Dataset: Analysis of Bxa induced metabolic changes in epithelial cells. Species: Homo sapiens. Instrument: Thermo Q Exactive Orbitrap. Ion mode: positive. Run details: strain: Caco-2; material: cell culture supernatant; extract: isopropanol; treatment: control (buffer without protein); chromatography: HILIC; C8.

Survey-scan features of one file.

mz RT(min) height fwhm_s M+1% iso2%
130.159 11.76 2.1e4 320 - -
203.081 11.78 1.2e5 3 - -
163.133 11.79 1.6e5 3 - -
158.027 11.79 1.5e5 4 - -
296.046 11.80 5.8e4 282 - -
170.081 11.80 9.6e4 17 - -
158.027 11.84 1.5e5 3 - -
132.102 11.86 1.2e5 12 - -
203.081 11.86 1.2e5 4 - -
158.027 11.87 1.7e5 3 - -
74.096 11.87 9.7e4 4 - -
146.081 11.91 5.8e4 73 - -
144.982 11.91 6.9e4 10 - -
74.096 11.92 9.8e4 11 7 -
292.142 11.92 4.9e4 31 - -
163.133 11.93 1.7e5 3 - -
158.027 11.93 1.6e5 4 - -
128.071 11.94 5.2e4 116 - -
163.133 11.97 1.5e5 2 - -
132.102 11.98 1.3e5 3 - -
163.133 11.99 1.7e5 4 - -
214.084 11.99 2.0e4 14 - -
158.027 12.00 1.5e5 2 - -
203.081 12.00 1.2e5 10 - -
132.102 12.02 1.2e5 4 - -
158.027 12.05 1.6e5 3 - -
144.982 12.05 6.9e4 12 - -
84.960 12.05 6.2e4 53 - -
163.133 12.08 1.7e5 9 - -
158.027 12.09 1.5e5 2 - -
74.096 12.12 8.7e4 3 - -
162.076 12.12 6.0e4 110 - -
74.096 12.17 9.1e4 2 - -
158.027 12.18 1.6e5 5 - -
203.081 12.18 1.2e5 7 - -
132.102 12.19 1.2e5 4 - -
74.096 12.20 1.0e5 3 - -
158.027 12.21 1.6e5 2 - -
182.985 12.22 5.9e4 69 - -
203.081 12.23 1.2e5 4 - -
163.133 12.25 1.6e5 3 - -
158.027 12.25 1.7e5 4 - -
125.986 12.27 2.0e5 9 - -
132.102 12.27 1.2e5 7 - -
163.133 12.28 1.7e5 3 - -
144.982 12.29 7.1e4 24 - -
163.133 12.30 1.7e5 2 - -
125.986 12.30 1.9e5 11 - -
158.027 12.31 1.5e5 1 - -
203.081 12.34 1.3e5 11 - -
74.096 12.37 9.3e4 14 - -
132.102 12.38 1.1e5 2 - -
204.134 12.39 5.5e4 104 - -
170.081 12.39 7.9e4 16 - -
163.133 12.40 1.7e5 6 - -
214.084 12.40 2.0e4 13 - -
194.154 12.43 3.9e4 340 - -
158.027 12.44 1.6e5 6 - -
132.102 12.44 1.2e5 3 - -
163.133 12.45 1.7e5 2 - -
132.102 12.46 1.2e5 2 - -
203.081 12.47 1.3e5 2 - -
125.986 12.49 2.0e5 2 - -
203.081 12.50 1.3e5 9 - -
132.102 12.50 1.2e5 4 - -
141.959 12.51 1.8e5 11 - -
163.133 12.54 1.7e5 8 - -
143.997 12.59 5.0e4 210 - -
141.959 12.60 1.8e5 3 - -
74.096 12.60 1.0e5 29 - -
125.986 12.64 2.0e5 9 - -
141.959 12.65 1.9e5 2 - -
132.102 12.69 1.1e5 6 - -
144.982 12.69 7.4e4 7 - -
141.959 12.70 2.0e5 3 - -
215.089 12.70 2.0e4 68 - -
182.985 12.71 6.7e4 31 - -
203.081 12.72 1.3e5 10 - -
141.000 12.72 6.5e4 134 - -
158.027 12.72 1.8e5 10 - -
163.133 12.76 1.8e5 10 - -
214.096 12.77 2.0e4 9 - -
158.027 12.79 1.8e5 3 - -
182.985 12.80 6.4e4 3 - -
163.133 12.82 1.8e5 5 - -
144.982 12.82 6.6e4 7 - -
158.027 12.83 1.7e5 2 - -
141.959 12.85 2.0e5 9 - -
125.986 12.86 2.0e5 6 - -
203.081 12.86 1.3e5 7 - -
158.027 12.87 1.7e5 1 - -
132.102 12.87 1.2e5 17 - -
86.096 12.89 5.0e4 244 - -
141.959 12.92 2.0e5 7 - -
170.081 12.92 7.0e4 183 - -
141.000 12.92 5.9e4 14 - -
158.027 12.93 1.8e5 5 - -
163.133 12.93 1.7e5 3 - -
125.986 12.96 1.9e5 2 - -
163.133 12.97 1.8e5 3 - -
74.096 12.97 9.1e4 11 - -
84.960 12.98 5.6e4 21 - -
182.985 13.00 7.2e4 8 - -
158.027 13.01 1.8e5 6 - -
125.986 13.02 1.9e5 6 - -
113.964 13.02 4.9e4 81 - -
203.081 13.04 1.3e5 7 - -
163.133 13.08 1.8e5 7 - -
125.986 13.09 1.8e5 2 - -
158.027 13.09 1.8e5 2 - -
158.027 13.11 1.9e5 3 - -
203.081 13.12 1.3e5 4 - -
182.985 13.15 7.4e4 7 - -
74.096 13.16 1.0e5 10 - -
163.133 13.18 1.8e5 4 - -
144.982 13.19 7.1e4 25 - -
214.084 13.21 2.1e4 5 - -
125.986 13.22 1.7e5 2 - -
128.071 13.23 5.2e4 98 - -
84.044 13.23 2.1e4 205 - -
163.133 13.27 1.8e5 2 - -
125.986 13.27 1.8e5 3 - -
84.960 13.28 5.4e4 118 - -
100.076 13.29 3.7e4 183 - -
125.986 13.31 1.7e5 2 - -
158.027 13.31 1.8e5 5 - -
158.027 13.33 1.8e5 2 - -
182.985 13.33 7.4e4 14 - -
132.102 13.33 1.1e5 7 - -
125.986 13.35 1.7e5 6 - -
158.027 13.37 1.7e5 1 - -
114.091 13.37 2.5e4 314 - -
152.118 13.37 2.2e4 305 - -
144.982 13.38 6.8e4 12 - -
158.027 13.39 1.8e5 4 - -
203.081 13.39 1.2e5 3 - -
388.254 13.41 2.3e4 300 - -
214.083 13.43 2.0e4 13 - -
203.081 13.43 1.3e5 5 - -
125.986 13.45 1.7e5 2 - -
182.985 13.45 8.2e4 7 6 -
158.027 13.46 1.9e5 3 - -
146.165 13.46 3.6e4 165 - -
163.133 13.49 1.7e5 2 - -
203.081 13.50 1.3e5 2 - -
125.986 13.51 1.7e5 2 - -
158.027 13.51 1.8e5 2 - -
74.096 13.52 9.0e4 15 - -
163.133 13.52 1.8e5 4 - -
132.102 13.52 1.1e5 6 - -
214.083 13.54 1.9e4 8 - -
132.102 13.56 1.0e5 2 - -
158.027 13.58 1.8e5 1 - -
163.133 13.59 1.7e5 2 - -
158.027 13.61 1.8e5 3 - -
163.133 13.63 1.8e5 3 - -
203.081 13.67 1.2e5 1 - -
74.096 13.68 9.2e4 13 - -
144.982 13.68 6.5e4 5 - -
125.986 13.68 1.8e5 7 - -
132.102 13.68 1.1e5 4 - -
159.969 13.70 5.0e4 123 - -
158.027 13.70 1.9e5 7 - -
197.173 13.70 4.0e4 363 - -
146.081 13.71 6.2e4 151 - -
132.102 13.71 1.1e5 9 - -
203.081 13.72 1.3e5 6 - -
144.982 13.73 6.7e4 2 - -
144.982 13.76 7.2e4 9 - -
125.986 13.76 1.7e5 2 - -
74.096 13.78 8.4e4 3 - -
162.076 13.78 6.6e4 80 - -
163.133 13.78 1.9e5 8 - -
158.027 13.79 1.8e5 3 - -
125.986 13.79 1.7e5 3 - -
182.985 13.79 8.2e4 6 6 -
163.133 13.82 1.7e5 1 - -
163.133 13.84 1.7e5 2 - -
182.985 13.86 7.8e4 6 - -
144.066 13.86 2.5e4 319 - -
158.027 13.88 1.9e5 6 - -
203.081 13.91 1.3e5 9 - -
125.986 13.91 1.7e5 6 - -
74.096 13.91 8.8e4 6 - -
144.982 13.91 6.6e4 2 - -
163.133 13.95 1.7e5 3 - -
125.986 13.95 1.7e5 2 - -
182.985 13.95 7.9e4 4 7 -
158.027 13.97 1.9e5 7 - -
203.081 14.01 1.3e5 8 - -
214.083 14.02 2.0e4 8 - -
163.133 14.03 1.9e5 6 - -
125.986 14.04 1.8e5 2 - -
158.027 14.06 1.8e5 2 - -
163.133 14.09 1.9e5 4 - -
141.000 14.11 6.6e4 83 7 -
125.986 14.13 1.7e5 4 - -
100.076 14.13 3.9e4 138 - -
132.102 14.14 1.1e5 7 - -
113.964 14.15 6.1e4 101 - -
125.986 14.17 1.8e5 4 - -
74.096 14.17 8.9e4 13 - -
159.969 14.17 5.2e4 31 - -
158.027 14.20 1.8e5 6 - -
399.251 14.21 3.5e4 362 - -
182.985 14.21 8.1e4 3 6 -
182.985 14.25 8.2e4 3 7 -
118.065 14.25 5.7e4 289 - -
203.081 14.26 1.2e5 2 - -
74.096 14.26 9.6e4 10 - -
132.102 14.27 1.1e5 18 - -
144.982 14.30 7.8e4 17 - -
163.133 14.33 1.9e5 16 - -
344.228 14.34 2.4e4 242 - -
203.081 14.34 1.3e5 5 - -
125.986 14.35 1.7e5 7 - -
158.027 14.37 1.9e5 10 - -
144.982 14.37 7.3e4 8 7 -
125.986 14.38 1.7e5 4 - -
163.133 14.41 1.8e5 4 - -
158.027 14.42 1.8e5 3 - -
182.985 14.42 8.2e4 7 - -
162.076 14.43 5.8e4 16 - -
214.096 14.46 2.0e4 12 - -
163.133 14.49 1.8e5 3 - -
214.084 14.49 2.0e4 14 - -
125.986 14.50 1.7e5 5 - -
158.027 14.50 1.8e5 2 - -
132.102 14.51 1.0e5 14 - -
144.982 14.53 7.3e4 2 - -
173.453 14.53 2.2e4 4 - -
203.085 14.54 1.5e5 1 20 -
189.070 14.54 7.4e4 1 - -
204.093 14.54 5.2e4 1 - -
215.073 14.54 3.8e4 1 - -
173.453 14.54 2.2e4 3 - -
163.133 14.56 1.9e5 2 - -
182.985 14.56 8.4e4 6 - -
159.969 14.56 5.3e4 19 - -
158.027 14.57 1.8e5 4 - -
74.096 14.57 9.0e4 5 - -
125.986 14.58 1.7e5 6 - -
144.982 14.59 7.5e4 8 - -
163.133 14.60 1.9e5 6 - -
158.027 14.63 1.9e5 4 - -
162.076 14.64 6.7e4 11 - -
182.985 14.65 8.1e4 3 - -
125.986 14.65 1.7e5 4 - -
74.096 14.65 9.3e4 3 - -
158.027 14.68 1.8e5 3 - -
74.096 14.69 8.5e4 6 - -
132.102 14.69 1.0e5 3 - -
158.027 14.71 1.8e5 2 - -
125.986 14.71 1.7e5 7 - -
163.133 14.71 1.7e5 2 - -
203.081 14.76 1.3e5 37 - -
162.076 14.76 5.7e4 7 - -
158.027 14.76 1.9e5 6 - -
144.982 14.79 7.6e4 8 5 -
239.149 14.81 3.8e4 301 - -
125.986 14.82 1.6e5 3 - -
118.086 14.84 1.9e5 3 - -
158.027 14.84 1.8e5 2 - -
163.133 14.88 1.7e5 1 - -
125.986 14.89 1.6e5 2 - -
163.133 14.90 1.7e5 3 - -
182.985 14.91 8.6e4 11 - -
132.102 14.92 1.0e5 8 - -
74.096 14.93 9.0e4 9 - -
125.986 14.94 1.6e5 9 - -
132.102 14.94 1.0e5 7 - -
144.982 14.94 7.5e4 9 - -
163.133 14.95 1.8e5 3 - -
158.027 14.95 1.8e5 2 - -
298.878 14.96 2.8e4 234 - -
182.985 14.97 7.7e4 2 - -
158.027 15.00 1.9e5 3 - -
113.964 15.00 6.1e4 15 - -
152.118 15.00 2.1e4 58 - -
163.133 15.01 1.8e5 7 - -
162.076 15.02 6.0e4 18 - -
214.096 15.02 2.0e4 33 - -
182.985 15.03 8.6e4 6 5 -
125.986 15.08 1.7e5 17 - -
113.964 15.08 5.8e4 18 - -
132.102 15.08 9.3e4 3 - -
214.084 15.09 1.9e4 31 - -
182.985 15.12 8.9e4 16 - -
144.982 15.13 7.3e4 6 5 -
132.102 15.15 9.9e4 4 - -
163.133 15.16 1.8e5 6 - -
158.027 15.18 1.8e5 11 - -
144.982 15.18 7.2e4 3 - -
300.202 15.19 2.1e4 314 - -
74.096 15.22 9.0e4 15 - -
144.982 15.23 7.3e4 4 - -
158.027 15.23 2.0e5 2 - -
163.133 15.24 1.9e5 4 - -
132.102 15.24 9.6e4 2 - -
163.133 15.28 1.8e5 5 - -
144.982 15.28 7.9e4 6 6 -
132.102 15.31 1.0e5 9 - -
128.071 15.31 4.9e4 76 - -
74.096 15.32 9.1e4 27 - -
158.027 15.34 1.8e5 2 - -
144.982 15.36 7.9e4 1 - -
126.055 15.36 2.6e4 300 - -
432.281 15.36 2.2e4 271 - -
144.982 15.38 7.5e4 2 - -
163.133 15.39 1.8e5 7 - -
113.964 15.40 6.9e4 4 - -
158.027 15.42 1.8e5 5 - -
171.149 15.42 5.9e4 11 - -
125.986 15.43 1.7e5 7 - -
144.982 15.43 7.5e4 3 - -
195.123 15.44 4.3e4 317 - -
271.917 15.44 2.3e4 215 - -
132.102 15.44 9.4e4 3 - -
163.133 15.46 1.7e5 3 - -
132.102 15.47 1.0e5 3 - -
144.982 15.48 7.4e4 3 - -
203.081 15.50 1.4e5 20 - -
171.149 15.51 6.0e4 27 - -
158.027 15.52 1.7e5 2 - -
144.982 15.52 7.8e4 4 - -
163.133 15.53 1.7e5 2 - -
125.986 15.53 1.6e5 2 - -
159.969 15.53 5.8e4 68 - -
113.964 15.54 6.6e4 19 - -
158.027 15.54 1.7e5 2 - -
182.985 15.55 9.0e4 3 - -
203.081 15.56 1.2e5 3 - -
194.154 15.56 3.9e4 23 - -
125.986 15.57 1.7e5 5 - -
158.027 15.58 1.8e5 5 - -
304.894 15.59 3.0e4 217 - -
132.102 15.61 1.0e5 13 - -
146.980 15.61 3.9e4 300 - -
163.133 15.62 1.8e5 9 - -
203.081 15.63 1.3e5 3 - -
144.982 15.64 7.0e4 4 - -
84.960 15.64 5.1e4 46 - -
366.865 15.65 2.3e4 200 - -
203.081 15.65 1.3e5 11 - -
158.027 15.67 1.8e5 3 - -
125.986 15.69 1.6e5 10 - -
187.999 15.70 2.3e4 216 - -
214.084 15.70 2.0e4 13 - -
144.982 15.71 7.8e4 4 - -
132.102 15.72 9.9e4 2 - -
163.133 15.73 1.8e5 3 - -
113.964 15.75 5.9e4 6 - -
158.027 15.78 1.8e5 3 - -
132.102 15.81 9.8e4 6 - -
144.982 15.82 8.1e4 8 - -
182.985 15.83 9.1e4 16 5 -
158.027 15.83 1.8e5 6 - -
182.985 15.86 8.1e4 3 - -
163.133 15.86 1.9e5 12 - -
163.133 15.97 1.2e5 2 - -
141.001 16.00 1.1e5 5 - -
